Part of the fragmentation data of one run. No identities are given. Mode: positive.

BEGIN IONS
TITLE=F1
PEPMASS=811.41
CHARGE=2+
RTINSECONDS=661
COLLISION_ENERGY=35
736.62 100
680.11 47
788.05 17
1164.55 14
737.54 14
1165.56 10
680.96 9
666.52 8
723.24 7
1065.51 7
1221.57 6
722.35 6
1066.48 5
727.76 5
793.22 5
665.84 5
801.78 4
1222.71 4
789.00 4
793.97 4
1166.50 3
994.42 3
538.33 2
456.25 2
995.45 2
308.24 2
END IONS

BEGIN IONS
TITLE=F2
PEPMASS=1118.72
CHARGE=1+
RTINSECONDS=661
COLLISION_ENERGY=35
1077.31 100
1004.53 44
876.21 40
END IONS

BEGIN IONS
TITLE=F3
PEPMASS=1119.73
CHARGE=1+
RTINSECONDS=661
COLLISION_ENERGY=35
1034.64 100
END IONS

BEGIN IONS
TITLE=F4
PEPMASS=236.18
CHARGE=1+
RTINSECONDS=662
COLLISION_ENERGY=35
86.16 100
87.16 60
166.11 3
END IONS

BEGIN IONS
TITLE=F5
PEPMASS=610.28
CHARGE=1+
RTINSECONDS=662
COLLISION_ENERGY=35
448.23 100
397.27 97
449.25 28
398.27 28
577.26 23
195.13 15
436.12 15
365.24 14
578.38 12
368.24 9
236.21 6
592.38 5
437.27 5
224.25 5
366.31 4
591.30 3
434.26 3
174.17 3
413.34 2
369.28 2
END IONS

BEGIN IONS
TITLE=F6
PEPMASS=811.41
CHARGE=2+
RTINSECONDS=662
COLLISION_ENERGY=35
736.65 100
680.48 43
737.61 27
679.75 22
788.27 18
1164.68 17
1165.61 13
722.71 13
666.50 7
1221.63 6
1066.49 6
793.25 6
789.01 6
794.10 6
723.49 5
1065.55 5
665.77 5
1166.65 5
727.73 5
994.33 5
1222.56 5
802.05 4
728.47 4
308.32 3
995.39 3
1223.70 2
1067.44 2
681.57 2
END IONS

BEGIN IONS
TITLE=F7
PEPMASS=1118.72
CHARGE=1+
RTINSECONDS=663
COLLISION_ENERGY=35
576.31 100
END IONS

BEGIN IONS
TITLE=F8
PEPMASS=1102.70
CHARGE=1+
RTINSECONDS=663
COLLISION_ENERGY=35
665.25 100
666.28 49
647.30 34
1084.59 29
1044.36 19
485.31 17
648.29 16
1083.58 14
486.35 13
892.33 13
1043.51 11
339.21 8
607.25 8
971.56 6
746.50 5
504.31 5
891.36 5
608.31 4
970.40 4
875.63 4
988.54 4
745.28 3
340.29 3
514.33 3
893.51 2
1073.59 2
515.24 2
487.23 2
989.63 2
391.36 2
834.60 2
632.33 2
END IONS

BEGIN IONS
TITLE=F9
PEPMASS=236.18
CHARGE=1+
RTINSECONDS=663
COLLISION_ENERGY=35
86.16 100
87.13 58
END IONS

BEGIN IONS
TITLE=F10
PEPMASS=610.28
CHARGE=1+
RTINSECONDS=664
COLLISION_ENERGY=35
397.25 100
448.23 95
398.23 30
449.24 26
577.28 24
436.21 13
195.07 13
365.20 12
578.28 11
368.25 10
236.24 7
366.29 5
437.30 3
224.25 3
592.23 3
434.30 3
369.17 3
591.22 3
174.15 2
336.31 2
380.27 2
END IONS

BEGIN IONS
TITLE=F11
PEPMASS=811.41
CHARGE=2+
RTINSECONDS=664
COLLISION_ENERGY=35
736.67 100
680.16 50
737.57 23
788.65 16
1165.56 16
722.69 15
666.19 13
680.95 12
1164.52 11
787.94 7
1222.64 7
1066.44 5
794.04 5
1065.46 5
1166.64 4
1221.57 4
793.41 4
728.30 4
727.68 4
802.15 3
723.57 3
994.70 3
995.40 3
780.58 3
1223.49 2
667.02 2
END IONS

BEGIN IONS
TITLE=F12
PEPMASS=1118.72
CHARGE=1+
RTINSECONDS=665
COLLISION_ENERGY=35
487.55 100
668.12 35
END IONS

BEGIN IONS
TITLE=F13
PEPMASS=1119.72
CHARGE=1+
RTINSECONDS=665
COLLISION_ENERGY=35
889.50 100
END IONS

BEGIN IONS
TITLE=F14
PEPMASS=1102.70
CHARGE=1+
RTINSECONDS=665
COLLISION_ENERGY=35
665.25 100
666.35 47
1084.65 28
647.29 26
1083.61 19
485.31 19
486.26 18
648.29 14
892.39 12
607.33 12
1043.37 11
1044.35 10
339.19 8
891.40 6
608.32 5
504.45 5
971.53 5
514.29 4
893.30 4
746.33 4
970.53 4
455.94 3
989.63 3
536.34 3
745.24 3
487.25 3
874.45 3
357.21 3
834.58 3
633.39 2
859.40 2
988.55 2
391.36 2
END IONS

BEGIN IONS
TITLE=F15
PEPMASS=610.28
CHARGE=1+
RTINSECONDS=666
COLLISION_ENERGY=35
397.28 100
448.28 98
449.24 35
398.26 31
577.24 19
195.09 16
578.22 13
436.24 11
365.27 11
368.21 10
236.20 8
366.32 7
369.27 5
592.30 5
435.57 5
380.25 3
224.19 3
434.27 3
413.27 3
437.28 3
174.21 2
593.30 2
591.29 2
192.05 2
END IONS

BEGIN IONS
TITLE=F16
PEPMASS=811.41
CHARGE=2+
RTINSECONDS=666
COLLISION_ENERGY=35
737.09 100
680.50 52
736.42 34
788.42 24
1165.62 21
679.79 17
722.83 13
666.22 11
1164.57 10
728.05 8
1222.56 7
793.80 7
1166.74 6
1066.59 6
802.21 5
1221.62 4
794.55 4
995.45 4
723.73 3
681.59 3
1065.45 3
456.24 3
1223.46 3
793.01 3
994.43 2
667.07 2
780.49 2
308.31 2
729.02 2
END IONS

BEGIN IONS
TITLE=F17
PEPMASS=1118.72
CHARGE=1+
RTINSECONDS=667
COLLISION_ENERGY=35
657.26 100
501.19 73
END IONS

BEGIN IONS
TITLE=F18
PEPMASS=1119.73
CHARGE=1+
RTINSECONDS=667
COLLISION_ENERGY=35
1070.70 100
680.38 56
1005.68 33
END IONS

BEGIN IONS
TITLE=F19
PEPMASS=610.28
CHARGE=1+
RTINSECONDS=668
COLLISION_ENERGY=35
397.26 100
448.18 98
398.34 29
449.21 26
577.30 24
195.12 15
365.21 12
436.18 12
368.24 11
578.40 8
236.17 7
366.18 5
592.24 4
437.19 3
174.07 3
434.20 3
369.29 2
380.30 2
END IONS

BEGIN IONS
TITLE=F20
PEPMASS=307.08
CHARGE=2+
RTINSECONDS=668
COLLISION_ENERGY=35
355.06 100
130.07 82
298.54 78
484.11 56
275.72 49
269.59 31
242.57 20
538.25 15
409.12 13
356.06 9
299.20 9
243.20 9
485.20 7
381.05 5
270.22 4
131.12 3
179.05 2
410.24 2
539.13 2
END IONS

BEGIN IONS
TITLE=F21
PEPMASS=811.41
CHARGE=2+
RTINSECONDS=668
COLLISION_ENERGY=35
736.68 100
680.20 55
737.48 25
1165.61 17
788.56 16
1164.50 12
666.52 11
681.02 11
723.09 10
793.29 8
801.92 7
1065.45 6
665.79 6
787.85 6
1222.60 6
1221.58 6
1066.54 5
722.36 5
794.01 5
995.61 4
1166.61 4
1223.71 3
727.58 3
728.44 2
308.17 2
994.63 2
671.30 2
1067.65 2
END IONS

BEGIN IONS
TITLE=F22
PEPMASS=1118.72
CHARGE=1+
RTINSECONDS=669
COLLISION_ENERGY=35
1078.02 100
667.47 35
799.55 20
END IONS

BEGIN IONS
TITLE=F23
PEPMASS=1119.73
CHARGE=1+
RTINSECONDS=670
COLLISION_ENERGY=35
920.59 100
971.69 24
END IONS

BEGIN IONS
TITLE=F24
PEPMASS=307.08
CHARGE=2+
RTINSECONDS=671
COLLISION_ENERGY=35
298.67 100
355.08 76
130.14 74
484.08 59
275.61 29
269.73 28
242.66 20
409.11 15
538.28 12
485.14 9
276.22 8
356.22 7
381.13 5
243.33 4
466.22 3
260.71 3
131.13 3
177.03 3
179.10 2
END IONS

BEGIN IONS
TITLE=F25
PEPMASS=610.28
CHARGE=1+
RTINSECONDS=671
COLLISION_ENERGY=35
397.28 100
448.25 97
449.26 25
577.24 24
398.27 24
195.11 15
436.21 13
368.21 12
365.24 11
578.25 9
236.26 7
592.27 4
366.25 4
434.20 3
437.28 3
174.19 2
413.25 2
224.30 2
336.24 2
369.23 2
404.19 2
END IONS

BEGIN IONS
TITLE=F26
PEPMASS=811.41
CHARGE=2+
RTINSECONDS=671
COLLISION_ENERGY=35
737.05 100
680.13 63
736.38 58
788.19 29
666.11 21
1164.57 20
1165.55 18
680.99 17
722.65 16
789.00 12
793.09 10
1065.51 10
801.76 9
1221.57 9
1222.59 8
1066.48 6
1166.56 6
793.86 5
994.42 5
727.64 5
723.51 5
995.49 4
728.36 4
666.90 3
794.61 3
538.38 3
1067.48 3
456.23 2
308.18 2
626.32 2
555.35 2
671.52 2
END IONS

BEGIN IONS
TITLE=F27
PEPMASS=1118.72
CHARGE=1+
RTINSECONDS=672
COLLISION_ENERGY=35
937.59 100
811.00 69
374.57 61
1090.85 43
586.42 19
END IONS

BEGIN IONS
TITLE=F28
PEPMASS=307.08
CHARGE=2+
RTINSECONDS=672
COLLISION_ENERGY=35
130.19 100
355.07 98
298.53 94
484.05 68
275.69 53
269.61 36
242.76 36
299.21 12
409.16 12
538.11 11
485.25 10
356.10 9
381.23 6
270.21 6
131.17 5
260.84 4
466.23 3
231.07 3
289.62 3
539.13 2
END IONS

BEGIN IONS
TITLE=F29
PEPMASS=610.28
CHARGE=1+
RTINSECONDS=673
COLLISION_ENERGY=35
397.26 100
448.19 98
398.27 35
449.24 35
577.29 27
195.13 17
436.11 15
578.30 14
368.21 12
365.29 12
236.20 8
366.37 6
592.29 6
437.19 4
369.31 3
434.30 3
380.31 3
591.24 3
196.23 2
192.19 2
348.31 2
174.26 2
END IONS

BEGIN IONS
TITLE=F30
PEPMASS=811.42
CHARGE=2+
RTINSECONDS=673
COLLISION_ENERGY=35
736.69 100
680.15 44
737.47 26
722.91 15
1165.58 14
788.61 14
680.85 12
1164.62 10
666.52 9
793.65 8
787.94 7
1222.56 6
1166.55 6
665.80 5
1221.61 5
1065.48 4
801.80 4
681.50 4
1066.49 4
995.46 3
728.50 3
994.45 3
727.77 3
671.67 3
308.09 2
456.19 2
1067.49 2
794.33 2
END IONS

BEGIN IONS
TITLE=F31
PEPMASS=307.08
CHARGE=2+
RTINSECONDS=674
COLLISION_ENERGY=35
298.61 100
355.11 98
130.10 91
275.65 62
484.05 61
269.65 36
242.63 30
538.11 16
409.03 14
356.17 8
485.14 8
381.11 6
131.17 5
243.28 3
289.06 3
539.16 3
466.26 2
267.23 2
END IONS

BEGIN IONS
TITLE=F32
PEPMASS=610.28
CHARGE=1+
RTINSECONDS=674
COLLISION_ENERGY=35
448.17 100
397.22 94
398.32 43
449.21 40
577.30 25
195.07 17
436.16 16
578.37 12
365.19 11
368.20 11
236.15 9
366.20 8
592.32 4
224.10 4
437.24 4
369.34 3
174.23 3
560.32 3
380.17 2
END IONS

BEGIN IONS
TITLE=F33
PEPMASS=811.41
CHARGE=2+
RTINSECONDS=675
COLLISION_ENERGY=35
736.65 100
680.52 31
679.82 24
788.10 19
1164.53 14
737.51 12
666.09 11
1165.54 11
723.03 9
1065.49 9
793.60 7
801.77 6
1221.53 6
722.41 5
788.99 5
1066.46 4
728.08 4
1222.62 3
1166.57 3
994.40 3
308.16 3
666.95 3
792.76 2
456.09 2
END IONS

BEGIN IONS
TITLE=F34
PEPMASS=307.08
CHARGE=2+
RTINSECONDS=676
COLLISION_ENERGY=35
355.06 100
130.12 97
298.56 78
484.11 55
275.57 49
242.76 27
269.61 27
538.24 16
299.30 13
409.13 12
356.19 11
381.15 8
485.18 7
276.18 6
131.10 4
260.92 3
270.28 3
466.04 3
539.20 2
END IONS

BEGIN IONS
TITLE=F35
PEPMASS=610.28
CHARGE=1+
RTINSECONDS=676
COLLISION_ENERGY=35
397.28 100
448.23 96
398.25 28
449.28 26
577.27 23
195.20 14
436.22 12
368.20 12
365.29 11
578.29 10
236.15 8
366.23 4
592.28 3
437.32 3
369.26 3
434.23 3
380.17 3
174.25 2
435.55 2
591.27 2
224.09 2
END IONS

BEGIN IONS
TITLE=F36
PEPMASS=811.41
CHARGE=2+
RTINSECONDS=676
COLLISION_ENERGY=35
737.01 100
736.35 70
680.12 67
788.57 23
1164.50 20
1165.50 18
722.65 16
666.08 14
793.24 10
1065.51 10
787.86 9
1222.51 9
1066.57 9
1221.57 8
793.99 8
680.94 7
802.14 7
728.19 6
994.50 6
737.90 6
723.67 5
666.88 4
1166.59 4
308.21 4
1223.55 3
995.42 3
681.54 3
456.20 3
555.27 3
439.06 2
538.50 2
801.43 2
END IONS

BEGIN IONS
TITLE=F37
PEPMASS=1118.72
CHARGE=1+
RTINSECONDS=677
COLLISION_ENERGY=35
1101.15 100
681.27 96
1097.91 26
END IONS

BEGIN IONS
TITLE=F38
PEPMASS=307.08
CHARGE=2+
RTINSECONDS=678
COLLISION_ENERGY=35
298.63 100
355.10 98
130.04 87
484.04 59
275.66 53
242.73 33
269.67 31
538.20 17
409.13 13
380.99 9
356.21 8
485.14 7
260.73 5
131.17 4
466.19 3
231.12 2
364.25 2
179.14 2
290.12 2
END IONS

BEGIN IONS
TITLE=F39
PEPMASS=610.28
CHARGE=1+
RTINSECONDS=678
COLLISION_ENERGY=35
397.21 100
448.22 98
398.26 33
449.22 29
577.26 23
195.04 15
436.21 14
368.22 12
578.31 11
365.28 10
236.16 8
366.23 5
437.27 4
369.32 3
592.40 3
434.20 3
174.18 3
336.26 3
224.16 2
END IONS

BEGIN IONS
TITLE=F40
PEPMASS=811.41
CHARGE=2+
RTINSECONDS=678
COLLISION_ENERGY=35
736.62 100
680.48 31
679.82 24
737.42 18
788.15 17
1164.52 16
1165.52 11
666.08 11
722.68 10
1066.51 6
1065.46 5
1221.57 5
789.01 5
1222.56 5
801.79 4
794.03 4
727.68 4
793.42 4
666.88 3
994.43 3
1166.58 3
995.44 3
538.40 3
308.29 3
439.14 3
728.55 2
792.79 2
780.20 2
421.21 2
END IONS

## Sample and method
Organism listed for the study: Brassica oleracea var. capitata
Instrument: LTQ-FT (Thermo Fisher Scientific)
Run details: treatment: 0t compost; organism: Brassica oleracea var. capitata; tissue: leaf
Title: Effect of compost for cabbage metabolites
